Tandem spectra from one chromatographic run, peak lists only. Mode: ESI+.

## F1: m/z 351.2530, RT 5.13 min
67.055   10000
81.070   6968
93.070   6855
107.086   6670
109.101   5127
147.117   4844
133.101   4734
79.055   4465
95.086   4426
119.086   4277
259.206   4138
57.071   3979
135.117   3806
161.132   3762
85.065   3538
121.101   3428
105.070   3218
91.055   3020
149.133   2920
55.055   2397
69.070   2242
125.096   2153

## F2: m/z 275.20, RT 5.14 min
275.200   10000
133.101   9043
105.070   7900
147.117   7456
119.086   6562
91.055   5088
81.070   4553
95.086   3958
107.086   3711
145.101   3645
93.070   3538
131.086   3501
159.117   3403
67.055   2441
79.055   2220
121.101   2177
69.070   2100
161.132   2069
173.133   2025
257.190   2008
83.050   1855
55.055   1796

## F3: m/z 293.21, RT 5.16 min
293.210   10000
95.049   2401
137.096   2239
81.070   2236
107.086   2234
67.055   2137
275.200   1985
95.086   1934
109.101   1858
93.070   1744
119.086   1593
133.101   1453
147.117   1426
79.055   1267
69.070   1249
163.111   1246
105.070   1190
149.096   1161
55.055   1160
121.101   1144
131.086   1058
91.054   992

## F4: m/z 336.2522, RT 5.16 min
93.070   10000
81.070   8179
79.055   6655
107.086   6597
67.055   5479
95.086   5439
121.101   4541
135.117   3457
109.101   3086
69.070   2986
55.055   2695
133.101   2207
105.070   2013
119.086   1888
91.055   1851
83.086   1793
149.133   1556
147.116   1538
161.132   827
145.101   813
97.101   784
117.070   672

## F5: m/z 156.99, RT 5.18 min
115.964   10000
74.938   3218
133.975   2039
125.003   2003
106.992   1547
92.948   972
97.008   582

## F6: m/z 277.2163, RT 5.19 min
93.070   10000
107.086   6987
135.117   5791
81.070   5435
57.071   5391
121.101   5288
85.065   5142
79.055   4724
95.086   4722
277.216   4705
67.055   4548
177.127   3813
137.060   3640
149.132   3394
137.096   3040
109.101   2603
133.101   2585
69.071   2371
105.070   2285
119.086   2142
147.117   2123
83.086   2036

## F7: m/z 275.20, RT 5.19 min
275.200   10000
133.101   9614
119.086   8760
105.070   8452
147.117   7490
91.055   4639
93.070   4177
81.070   4128
145.101   3438
95.086   3108
107.086   3108
79.055   2876
131.086   2861
159.117   2771
67.055   2610
121.101   2561
69.071   2479
161.132   2363
55.055   2219
109.102   2067
173.132   1984
149.096   1884

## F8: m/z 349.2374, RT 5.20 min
93.070   10000
81.070   8521
71.050   8179
105.070   7891
67.055   7646
107.086   7524
205.159   7114
95.086   6948
91.055   6743
79.055   6680
131.086   6675
145.101   6372
133.101   6206
119.086   6133
147.117   4536
121.101   4082
159.116   3958
109.101   3711
117.070   3479
57.034   3442
69.070   3379
149.096   3367

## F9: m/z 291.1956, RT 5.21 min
95.086   10000
81.070   9941
135.080   8750
93.070   8677
107.086   7173
79.055   7021
119.086   6553
123.080   6372
91.054   6030
67.055   6006
95.049   5610
57.070   5376
133.101   5269
55.055   5161
105.070   5117
131.085   4890
85.065   4749
291.195   4602
107.050   4568
149.096   4551
109.065   4529
147.081   4458

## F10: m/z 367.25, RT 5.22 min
81.070   10000
95.086   9404
67.055   8091
93.070   7217
61.029   5454
107.086   5078
109.101   4958
79.055   4590
121.101   4133
91.054   3909
119.086   3723
85.029   3406
97.029   3296
91.039   3291
105.070   3081
133.101   2920
191.143   2893
69.070   2812
55.055   2786
145.101   2761
57.071   2664
275.200   2610

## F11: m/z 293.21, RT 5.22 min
293.210   10000
95.049   9370
81.070   9331
67.055   8022
95.086   7480
107.086   7358
93.070   6997
121.101   6436
79.055   6138
137.096   5454
109.101   5444
105.070   5415
119.085   5156
275.199   5054
91.054   4907
133.101   4651
55.055   4304
151.112   4280
149.096   4182
163.111   4087
147.117   4041
125.096   3921

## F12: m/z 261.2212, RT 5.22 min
93.070   10000
121.101   9722
107.086   8647
81.070   7393
135.117   7271
261.221   6753
149.132   6602
243.210   6016
95.086   5908
79.055   5669
163.148   5229
67.055   4602
109.101   3796
133.101   3462
147.117   3057
161.132   2932
145.101   2917
105.070   2913
119.086   2905
159.117   2426
173.132   2334
131.085   2252

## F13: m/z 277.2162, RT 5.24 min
93.070   10000
135.117   7681
121.101   6562
107.086   6362
79.055   5439
81.070   5371
57.071   4177
149.132   3745
95.086   3691
85.065   3411
67.055   2793
177.127   2769
277.216   2520
137.096   2195
69.070   1965
133.101   1915
105.070   1761
159.117   1670
109.101   1588
137.060   1550
91.055   1539
83.086   1531

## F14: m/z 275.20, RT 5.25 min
133.101   10000
147.117   9043
275.201   8994
105.070   8843
119.086   7959
81.070   5547
91.055   5244
93.070   4187
69.070   4023
145.101   3950
67.055   3853
95.086   3694
107.086   3630
55.055   3501
131.085   3208
79.055   3059
121.101   2979
173.133   2489
159.116   2396
161.132   2213
135.080   2192
83.086   1904

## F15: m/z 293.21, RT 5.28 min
137.096   10000
57.071   1620
85.065   1114
81.070   1076
95.086   813
67.055   747
95.049   724
293.209   612
191.143   602
105.070   584
107.086   583
133.101   573
79.055   539
109.101   516
93.070   504
151.111   486
91.054   486
81.034   482
147.117   451
163.112   447
138.099   421
69.070   421

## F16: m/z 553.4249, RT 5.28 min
95.086   10000
81.070   8799
145.101   6689
119.086   6611
67.055   6396
159.117   5786
171.117   5747
185.132   5747
157.101   5527
109.101   5371
107.086   5205
133.101   5181
131.085   4775
69.070   4585
93.070   4524
553.427   4524
105.070   4495
173.133   4473
121.101   4390
199.148   4189
147.117   3901
143.085   3875

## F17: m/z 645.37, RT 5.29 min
189.006   10000
333.136   6494
174.990   6123
185.011   4871
203.021   4438
199.026   3882
211.026   2788
332.140   2722
331.136   2639
177.020   2435
215.021   2422
191.037   2234
277.073   2119
263.057   2072
330.123   2034
170.995   1991
225.041   1965
329.121   1917
223.026   1846
201.006   1825
351.147   1809
237.042   1777

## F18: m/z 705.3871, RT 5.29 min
351.147   10000
189.006   8223
203.021   4404
185.011   4082
199.027   4001
225.042   3589
350.149   3167
305.141   3101
349.146   3069
174.990   2776
239.057   2698
227.058   2072
213.042   2036
170.995   1783
333.136   1782
229.037   1632
267.089   1583
253.073   1479
241.072   1433
321.135   1295
211.026   1272
237.079   1233

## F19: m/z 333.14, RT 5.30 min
189.006   10000
315.163   9482
174.990   7676
185.011   5376
203.021   3621
131.000   3425
199.027   3337
169.016   3149
177.021   2974
155.000   2642
140.985   2581
167.000   2394
157.016   2217
170.995   2188
191.037   2175
143.000   2114
181.016   2101
215.021   1963
201.006   1920
205.052   1689
183.031   1644
209.012   1565

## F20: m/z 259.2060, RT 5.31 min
259.206   10000
159.117   9766
173.133   6475
133.101   5112
145.101   5010
147.117   4688
185.133   4478
105.070   4463
119.086   4148
131.086   4077
117.070   3958
143.086   3254
171.117   2979
199.148   2930
57.071   2625
241.195   2559
157.101   2444
161.133   2109
129.070   1960
91.055   1832
81.070   1554
95.086   1423

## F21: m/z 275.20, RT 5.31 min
133.101   10000
275.201   9927
105.070   9541
119.086   9028
147.117   7871
91.055   5791
81.070   5166
145.101   3657
93.070   3655
107.086   3469
95.086   3394
67.055   3218
69.070   3191
131.086   3149
79.055   2910
159.117   2722
161.132   2510
55.055   2490
121.102   2245
83.086   1818
173.133   1802
109.102   1746

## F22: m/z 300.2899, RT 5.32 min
300.290   10000
104.071   5889
58.066   3547
57.071   1396
71.086   1024
85.102   658
277.112   286
282.279   285

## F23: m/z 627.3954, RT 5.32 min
333.174   10000
315.163   7524
351.185   1799
334.178   623
316.166   550
189.005   446

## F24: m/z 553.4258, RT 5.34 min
95.086   10000
81.070   8838
145.101   6963
109.102   6919
185.133   6025
119.086   5952
159.117   5903
171.117   5830
67.055   5806
133.101   5483
93.070   5479
131.086   5273
107.086   5234
157.101   5181
69.071   4841
553.430   4812
173.133   4697
83.086   4385
183.117   4302
147.117   4282
121.102   4216
105.070   3909

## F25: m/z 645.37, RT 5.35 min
189.006   10000
333.136   6523
185.011   5405
174.990   5137
199.026   4485
203.021   4214
170.995   2769
331.135   2649
277.072   2622
332.139   2529
215.021   2485
211.027   2322
263.057   2290
225.043   2021
237.042   1995
205.052   1990
329.120   1970
330.124   1917
223.027   1874
249.042   1841
177.021   1753
209.011   1748

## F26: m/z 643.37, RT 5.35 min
331.136   10000
329.120   6602
330.140   1827
332.139   927
281.099   822
349.144   727
243.066   438
283.113   426
327.105   404
348.148   403

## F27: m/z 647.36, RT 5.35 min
191.001   10000
189.006   6426
335.132   5757
176.985   5723
187.006   5405
205.016   4438
201.022   4126
174.990   3921
265.052   3235
185.011   2976
203.004   2357
279.067   2350
371.188   2274
203.021   2247
193.032   2180
334.138   2178
227.037   1976
353.178   1951
239.037   1902
217.016   1893
179.017   1888
171.011   1881

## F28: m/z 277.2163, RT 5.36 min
93.070   10000
135.117   6089
107.086   6050
121.101   5347
79.055   5127
81.070   3242
149.132   2646
95.086   2542
67.055   2415
69.071   1609
133.101   1517
55.055   1277
109.102   1268
277.216   1188
91.055   1141
119.086   1125
83.086   937
105.070   874
147.117   779
97.102   510
161.133   501
57.071   482

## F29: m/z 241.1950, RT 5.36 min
241.195   10000
173.132   8960
199.148   6978
185.132   5635
131.086   4421
117.070   3723
159.117   3704
171.117   2256
143.085   2129
147.117   2043
157.101   1499
129.070   1361
145.101   1255
69.071   1150
57.071   1105
81.070   679
174.136   641
200.152   640
213.164   624
133.101   586
105.070   583
161.133   541

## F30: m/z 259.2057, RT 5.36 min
159.117   10000
147.117   8564
173.133   8218
105.070   6929
259.206   5972
185.132   5923
143.086   5649
145.101   5630
131.086   5444
133.101   5298
117.070   5229
119.086   4626
199.148   3787
171.117   3469
161.132   3103
241.195   2871
157.101   2297
91.055   2264
81.070   2261
129.070   2052
93.070   1746
95.086   1741

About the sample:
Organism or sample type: Euphorbiaceae
Acquired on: Q-Exactive Plus
Preparation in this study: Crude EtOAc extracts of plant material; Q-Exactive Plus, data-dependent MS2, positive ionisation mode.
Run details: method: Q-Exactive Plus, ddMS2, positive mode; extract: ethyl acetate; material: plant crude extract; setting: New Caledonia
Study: New Caledonian Euphorbiaceae part1
Tags: euphorbiaceae, new-caledonia
MassIVE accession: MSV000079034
